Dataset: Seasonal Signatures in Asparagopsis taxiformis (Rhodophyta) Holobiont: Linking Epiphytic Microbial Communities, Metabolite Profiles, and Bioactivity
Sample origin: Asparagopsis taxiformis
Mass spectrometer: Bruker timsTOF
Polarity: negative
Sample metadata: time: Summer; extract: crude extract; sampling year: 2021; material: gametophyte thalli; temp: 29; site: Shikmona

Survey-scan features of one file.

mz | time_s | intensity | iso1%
204.971 | 10 | 1.3e3 | -
330.879 | 14 | 1.2e3 | -
198.936 | 15 | 1.1e3 | -
179.056 | 27 | 8.6e3 | -
170.978 | 27 | 8.4e3 | -
278.818 | 27 | 8.1e3 | -
272.824 | 27 | 7.9e3 | -
277.006 | 27 | 7.6e3 | -
640.738 | 29 | 9.9e3 | -
132.927 | 29 | 9.8e3 | -
204.912 | 29 | 9.7e3 | -
644.734 | 29 | 9.4e3 | -
404.613 | 29 | 9.2e3 | -
774.935 | 29 | 9.0e3 | -
238.785 | 29 | 8.4e3 | -
134.925 | 29 | 8.0e3 | -
160.025 | 29 | 7.4e3 | -
227.913 | 29 | 6.8e3 | -
225.915 | 29 | 6.7e3 | -
126.987 | 29 | 6.6e3 | -
472.548 | 29 | 6.4e3 | -
325.022 | 29 | 6.1e3 | -
322.695 | 29 | 5.9e3 | -
323.024 | 29 | 5.8e3 | -
494.877 | 29 | 5.0e3 | -
296.807 | 30 | 9.8e3 | -
302.833 | 30 | 9.8e3 | -
788.914 | 30 | 9.6e3 | -
274.850 | 30 | 9.4e3 | -
786.916 | 30 | 9.4e3 | -
300.803 | 30 | 9.2e3 | -
274.791 | 30 | 8.7e3 | -
399.786 | 30 | 8.3e3 | -
322.988 | 30 | 8.2e3 | -
118.911 | 30 | 7.7e3 | -
300.834 | 30 | 7.6e3 | -
162.963 | 30 | 7.4e3 | -
452.899 | 30 | 7.3e3 | -
178.892 | 30 | 7.2e3 | -
138.023 | 30 | 6.8e3 | -
120.909 | 30 | 6.3e3 | -
202.898 | 30 | 6.2e3 | -
318.846 | 30 | 6.2e3 | -
320.844 | 30 | 5.9e3 | -
362.742 | 30 | 5.9e3 | -
496.875 | 30 | 4.2e3 | -
100.004 | 32 | 8.6e3 | -
419.019 | 32 | 8.6e3 | -
421.017 | 32 | 8.3e3 | -
403.745 | 32 | 7.8e3 | -
488.899 | 32 | 7.5e3 | -
239.916 | 32 | 7.2e3 | -
230.831 | 32 | 7.1e3 | -
640.828 | 32 | 6.6e3 | -
216.088 | 32 | 6.3e3 | -
638.830 | 32 | 6.2e3 | -
417.811 | 32 | 6.2e3 | -
490.897 | 32 | 6.1e3 | -
298.835 | 32 | 6.1e3 | -
346.739 | 32 | 5.5e3 | -
516.916 | 32 | 5.0e3 | -
114.019 | 32 | 4.7e3 | -
611.088 | 32 | 4.7e3 | -
609.090 | 32 | 4.5e3 | -
236.934 | 32 | 4.1e3 | -
258.811 | 34 | 8.5e3 | -
415.012 | 34 | 7.0e3 | -
520.908 | 34 | 5.8e3 | -
256.813 | 34 | 4.7e3 | -
278.716 | 34 | 4.4e3 | -
280.714 | 34 | 3.9e3 | -
208.912 | 36 | 9.5e3 | -
321.068 | 36 | 5.8e3 | -
119.035 | 36 | 5.0e3 | -
380.917 | 36 | 4.3e3 | -
178.919 | 36 | 3.4e3 | -
235.082 | 37 | 5.9e3 | -
322.929 | 37 | 5.9e3 | -
485.049 | 37 | 5.1e3 | -
320.931 | 37 | 4.7e3 | -
331.020 | 37 | 4.4e3 | -
330.023 | 37 | 4.1e3 | -
287.011 | 37 | 3.1e3 | -
236.992 | 37 | 2.8e3 | -
134.985 | 37 | 2.8e3 | -
279.072 | 39 | 5.6e3 | -
317.004 | 39 | 5.2e3 | -
344.999 | 39 | 5.0e3 | -
310.958 | 39 | 4.4e3 | -
501.026 | 39 | 3.6e3 | -
172.994 | 39 | 2.9e3 | -
220.995 | 39 | 2.7e3 | -
363.025 | 39 | 1.5e3 | -
132.970 | 41 | 8.7e3 | -
360.867 | 41 | 8.0e3 | -
400.823 | 41 | 6.8e3 | -
512.943 | 41 | 5.8e3 | -
296.687 | 41 | 5.5e3 | -
294.689 | 41 | 5.1e3 | -
348.736 | 41 | 4.8e3 | -
452.922 | 41 | 4.2e3 | -
402.820 | 41 | 4.2e3 | -
312.955 | 41 | 3.7e3 | -
514.941 | 41 | 3.2e3 | -
398.825 | 41 | 3.2e3 | -
510.945 | 41 | 2.9e3 | -
134.967 | 41 | 2.8e3 | -
450.924 | 41 | 2.3e3 | -
446.769 | 41 | 2.1e3 | -
454.920 | 41 | 1.9e3 | -
164.977 | 43 | 4.2e3 | -
445.774 | 43 | 3.1e3 | -
464.769 | 43 | 3.0e3 | -
450.776 | 43 | 2.6e3 | -
106.972 | 43 | 2.0e3 | -
132.982 | 43 | 1.5e3 | -
115.076 | 45 | 5.6e3 | -
346.927 | 45 | 5.1e3 | -
466.767 | 45 | 4.8e3 | -
447.772 | 45 | 4.6e3 | -
342.675 | 45 | 3.5e3 | -
217.888 | 45 | 3.0e3 | -
468.764 | 45 | 2.6e3 | -
449.770 | 45 | 2.4e3 | -
110.941 | 45 | 2.3e3 | -
246.866 | 45 | 1.8e3 | -
370.998 | 45 | 1.2e3 | -
173.944 | 47 | 7.4e3 | -
113.927 | 47 | 2.9e3 | -
392.660 | 47 | 2.5e3 | -
154.890 | 47 | 2.3e3 | -
144.946 | 47 | 1.7e3 | -
360.821 | 47 | 1.6e3 | -
390.661 | 49 | 5.2e3 | -
112.986 | 49 | 4.9e3 | -
153.916 | 49 | 4.4e3 | -
114.020 | 49 | 1.3e3 | -
216.891 | 50 | 6.8e3 | -
198.840 | 50 | 5.7e3 | -
202.836 | 50 | 5.5e3 | -
355.829 | 50 | 2.4e3 | -
369.844 | 50 | 2.3e3 | -
150.962 | 50 | 2.2e3 | -
220.936 | 50 | 1.5e3 | -
387.666 | 50 | 1.4e3 | -
204.923 | 50 | 1.4e3 | -
388.663 | 52 | 4.2e3 | 38
156.888 | 52 | 3.0e3 | -
180.923 | 52 | 1.6e3 | -
177.923 | 54 | 2.1e3 | -
337.740 | 57 | 4.7e3 | -
299.875 | 57 | 4.5e3 | -
254.817 | 58 | 7.7e3 | -
434.653 | 58 | 1.5e3 | -
442.643 | 60 | 1.1e3 | -
416.782 | 61 | 3.8e3 | -
194.942 | 61 | 2.4e3 | -
292.774 | 63 | 1.3e3 | -
306.784 | 67 | 2.5e3 | -
221.872 | 67 | 2.3e3 | -
269.926 | 67 | 1.5e3 | -
300.791 | 68 | 7.1e3 | -
223.870 | 70 | 2.8e3 | -
272.920 | 72 | 3.8e3 | -
270.922 | 74 | 5.2e3 | -
448.649 | 78 | 2.5e3 | -
421.738 | 78 | 1.6e3 | -
434.653 | 82 | 1.2e3 | -
141.017 | 83 | 1.8e3 | -
146.949 | 84 | 2.1e3 | -
178.925 | 85 | 6.5e3 | -
164.909 | 86 | 8.7e3 | -
344.740 | 86 | 1.3e3 | -
220.936 | 87 | 2.9e3 | -
161.918 | 89 | 8.1e3 | -
176.928 | 89 | 6.5e3 | -
163.915 | 89 | 3.1e3 | -
180.922 | 90 | 2.6e3 | -
159.921 | 91 | 8.5e3 | -
206.920 | 91 | 2.7e3 | -
218.939 | 93 | 2.5e3 | -
130.890 | 95 | 2.6e3 | -
222.933 | 95 | 1.4e3 | -
360.820 | 97 | 1.3e3 | -
204.923 | 98 | 2.3e3 | -
517.565 | 99 | 1.8e3 | -
421.738 | 99 | 1.2e3 | -
218.871 | 100 | 1.6e3 | -
442.642 | 111 | 1.3e3 | -
374.777 | 111 | 1.2e3 | -
434.654 | 112 | 2.1e3 | -
138.936 | 115 | 1.1e3 | -
372.885 | 118 | 1.3e3 | -
284.814 | 122 | 4.8e3 | -
515.567 | 123 | 2.0e3 | -
286.811 | 124 | 4.4e3 | -
288.808 | 124 | 1.7e3 | -
208.843 | 130 | 1.6e3 | -
210.840 | 135 | 1.2e3 | -
372.886 | 136 | 1.2e3 | -
